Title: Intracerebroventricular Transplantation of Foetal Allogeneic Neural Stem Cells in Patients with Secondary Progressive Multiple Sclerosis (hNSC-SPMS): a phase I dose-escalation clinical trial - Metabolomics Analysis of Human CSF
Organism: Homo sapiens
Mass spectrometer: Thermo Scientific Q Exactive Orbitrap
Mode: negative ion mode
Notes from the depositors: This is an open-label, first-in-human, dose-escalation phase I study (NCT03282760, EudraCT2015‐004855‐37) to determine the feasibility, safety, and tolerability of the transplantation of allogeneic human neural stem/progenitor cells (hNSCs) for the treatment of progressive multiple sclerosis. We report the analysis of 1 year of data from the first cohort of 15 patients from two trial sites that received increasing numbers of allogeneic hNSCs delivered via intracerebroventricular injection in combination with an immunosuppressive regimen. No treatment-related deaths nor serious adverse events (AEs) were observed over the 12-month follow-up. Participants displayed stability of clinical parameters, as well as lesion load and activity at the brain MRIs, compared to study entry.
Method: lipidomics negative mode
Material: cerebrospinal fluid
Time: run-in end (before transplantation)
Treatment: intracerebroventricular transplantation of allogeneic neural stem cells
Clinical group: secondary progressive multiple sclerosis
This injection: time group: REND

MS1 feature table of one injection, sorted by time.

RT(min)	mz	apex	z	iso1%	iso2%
3.44	182.118	9.3e3	-	-	-
3.44	302.148	7.1e3	-	-	-
3.45	534.409	9.3e4	-	-	-
3.45	510.364	2.0e4	-	-	-
3.45	360.977	1.6e4	-	-	-
3.45	361.012	1.3e4	-	-	-
3.45	171.014	1.2e4	-	-	-
3.45	535.099	8.1e3	-	-	-
3.45	192.077	7.6e3	-	-	-
3.46	519.391	8.0e4	1	38	11
3.46	174.992	2.5e4	-	-	-
3.46	174.001	1.9e4	-	-	-
3.46	218.043	1.3e4	-	-	-
3.46	475.382	1.3e4	-	-	-
3.46	647.109	9.7e3	-	-	-
3.46	520.104	8.1e3	-	-	-
3.46	171.066	7.8e3	-	-	-
3.46	381.374	2.9e4	-	-	-
3.46	205.997	1.0e4	-	-	-
3.46	206.093	1.0e4	-	-	-
3.46	649.108	9.6e3	-	-	-
3.46	408.268	9.4e3	-	-	-
3.46	286.203	8.5e3	-	-	-
3.47	140.082	8.8e3	-	-	-
3.47	139.050	8.6e3	-	-	-
3.48	188.971	4.2e4	-	-	-
3.48	237.992	2.6e4	-	-	-
3.48	535.406	1.8e4	-	-	-
3.48	210.113	1.8e4	-	-	-
3.48	267.172	1.5e4	-	-	-
3.48	209.093	1.3e4	-	-	-
3.48	156.102	1.3e4	-	-	-
3.48	185.093	1.3e4	-	-	-
3.48	146.081	1.2e4	-	-	-
3.48	174.954	1.1e4	-	-	-
3.48	160.097	1.0e4	-	-	-
3.48	259.122	1.0e4	-	-	-
3.48	231.090	9.5e3	-	-	-
3.48	177.967	8.7e3	-	-	-
3.48	204.124	8.2e3	-	-	-
3.48	474.388	6.6e4	-	-	-
3.48	509.362	5.9e4	-	-	-
3.48	593.373	3.5e4	1	44	-
3.48	511.359	2.3e4	-	-	-
3.48	226.108	9.2e3	-	-	-
3.48	179.071	8.4e3	-	-	-
3.48	243.135	8.1e3	-	-	-
3.48	205.109	7.9e3	-	-	-
3.49	320.955	1.2e4	-	-	-
3.50	222.678	1.4e4	-	-	-
3.50	510.119	7.9e3	-	-	-
3.51	261.146	1.5e4	-	-	-
3.51	241.119	1.4e4	-	-	-
3.51	334.971	1.2e4	-	-	-
3.51	579.358	1.2e4	-	-	-
3.51	491.091	1.0e4	-	-	-
3.51	245.151	9.3e3	-	-	-
3.51	251.140	7.6e3	-	-	-
3.52	142.086	7.8e3	-	-	-
3.53	395.390	2.0e4	-	-	-
3.53	337.237	2.0e4	-	-	-
3.53	154.098	1.5e4	-	-	-
3.53	199.046	1.2e4	-	-	-
3.53	321.051	1.0e4	-	-	-
3.53	162.019	7.0e3	-	-	-
3.53	198.124	1.0e4	-	-	-
3.53	215.093	9.0e3	-	-	-
3.53	155.070	7.1e3	-	-	-
3.54	548.425	1.5e4	-	-	-
3.54	425.054	8.3e3	-	-	-
3.54	243.054	8.2e3	-	-	-
3.54	145.086	7.6e3	-	-	-
3.55	674.129	9.2e3	-	-	-
3.55	279.172	8.6e3	-	-	-
3.56	683.584	1.2e4	-	-	-
3.56	208.098	8.9e3	-	-	-
3.56	431.033	8.6e3	-	-	-
3.56	147.055	7.6e3	-	-	-
3.57	214.189	1.2e4	-	-	-
3.57	200.173	1.0e4	-	-	-
3.57	143.082	8.9e3	-	-	-
3.57	214.108	8.2e3	-	-	-
3.57	551.033	8.2e3	-	-	-
3.57	168.913	7.3e3	-	-	-
3.57	177.981	7.4e3	-	-	-
3.58	199.097	1.1e4	-	-	-
3.58	187.108	9.7e3	-	-	-
3.58	231.143	9.3e3	-	-	-
3.58	394.982	8.6e3	-	-	-
3.58	192.077	8.5e3	-	-	-
3.59	261.030	8.8e3	-	-	-
3.59	202.144	8.7e3	-	-	-
3.59	656.159	7.5e3	-	-	-
3.60	243.053	8.0e3	-	-	-
3.61	247.014	1.3e4	-	-	-
3.62	259.122	9.4e3	-	-	-
3.62	449.062	8.8e3	-	-	-
3.62	231.090	8.1e3	-	-	-
3.62	142.050	8.5e3	-	-	-
3.63	617.483	5.4e4	-	-	-
3.63	779.518	1.2e4	-	-	-
3.63	432.124	9.6e3	-	-	-
3.63	272.151	9.5e3	-	-	-
3.63	148.051	8.3e3	-	-	-
3.63	364.989	8.2e3	-	-	-
3.64	167.019	9.0e3	-	-	-
3.64	142.086	8.6e3	-	-	-
3.64	220.014	8.2e3	-	-	-
3.64	135.055	8.2e3	-	-	-
3.64	194.118	7.9e3	-	-	-
3.65	223.376	2.0e4	-	-	-
3.65	222.678	1.3e4	-	-	-
3.65	392.075	8.7e3	-	-	-
3.65	184.134	6.8e3	-	-	-
3.66	655.553	2.3e4	1	45	-
3.66	187.108	1.1e4	-	-	-
3.66	155.070	9.0e3	-	-	-
3.66	197.930	8.4e3	-	-	-
3.66	497.168	7.1e3	-	-	-
3.66	783.549	1.0e4	-	-	-
3.66	239.159	8.0e3	-	-	-
3.66	479.256	7.4e3	-	-	-
3.67	205.098	8.2e3	-	-	-
3.68	701.543	6.1e4	1	55	23
3.68	618.485	2.7e4	1	41	-
3.68	126.055	1.1e4	-	-	-
3.68	145.086	1.0e4	-	-	-
3.68	188.082	8.4e3	-	-	-
3.68	143.082	7.9e3	-	-	-
3.68	188.092	7.8e3	-	-	-
3.68	182.118	7.3e3	-	-	-
3.68	755.528	1.6e4	-	-	-
3.68	605.447	1.5e4	-	-	-
3.68	128.034	9.4e3	-	-	-
3.68	757.526	8.9e3	-	-	-
3.68	152.082	8.6e3	-	-	-
3.68	215.129	8.1e3	-	-	-
3.69	453.272	8.4e3	-	-	-
3.70	534.355	1.1e4	-	-	-
3.70	684.585	1.1e4	-	-	-
3.70	432.125	1.0e4	-	-	-
3.70	223.109	9.3e3	-	-	-
3.70	226.108	8.7e3	-	-	-
3.70	194.082	8.4e3	-	-	-
3.70	147.055	8.0e3	-	-	-
3.70	473.219	7.9e3	-	-	-
3.71	192.077	8.4e3	-	-	-
3.71	207.088	7.2e3	-	-	-
3.71	782.547	1.7e4	-	-	-
3.71	125.071	9.0e3	-	-	-
3.71	365.219	8.9e3	-	-	-
3.71	203.059	8.8e3	-	-	-
3.71	162.019	8.1e3	-	-	-
3.71	175.133	7.2e3	-	-	-
3.72	224.032	4.8e4	-	-	-
3.72	683.584	2.4e4	-	-	-
3.72	756.529	1.0e4	-	-	-
3.72	161.071	8.2e3	-	-	-
3.72	160.061	7.0e3	-	-	-
3.73	225.186	1.0e4	-	-	-
3.73	449.044	1.0e4	-	-	-
3.73	330.292	8.2e3	-	-	-
3.74	673.564	1.4e4	-	-	-
3.74	202.108	1.3e4	-	-	-
3.74	554.347	7.7e3	-	-	-
3.74	688.581	7.7e4	1	40	-
3.74	678.553	6.4e4	-	-	-
3.74	135.044	7.9e3	-	-	-
3.75	418.196	9.7e3	-	-	-
3.75	453.272	7.9e3	-	-	-
3.76	679.548	6.3e4	-	-	-
3.76	762.564	4.0e4	-	-	-
3.76	221.049	1.0e4	-	-	-
3.76	646.132	1.0e4	-	-	-
3.76	279.164	7.9e3	-	-	-
3.76	171.077	1.3e4	-	-	-
3.76	183.102	1.1e4	-	-	-
3.76	723.565	8.6e3	-	-	-
3.77	674.568	1.0e4	-	-	-
3.77	690.580	9.1e3	-	-	-
3.77	729.626	8.6e3	-	-	-
3.77	208.098	6.5e3	-	-	-
3.78	703.599	1.0e5	1	33	-
3.78	704.569	6.1e4	1	59	-
3.78	680.551	2.9e4	1	30	-
3.78	845.637	1.6e4	-	-	-
3.78	739.515	7.8e3	-	-	-
3.78	253.156	7.4e3	-	-	-
3.79	763.563	2.0e4	-	-	-
3.79	747.547	1.8e4	-	-	-
3.79	596.102	1.0e4	-	-	-
3.80	761.561	7.0e4	-	-	-
3.80	716.614	5.8e4	1	34	-
3.80	643.576	2.6e4	-	-	-
3.80	737.518	1.2e4	-	-	-
3.80	392.075	7.4e3	-	-	-
3.80	222.678	1.2e4	-	-	-
3.80	214.108	7.9e3	-	-	-
3.81	223.377	1.8e4	-	-	-
3.81	497.168	9.2e3	-	-	-
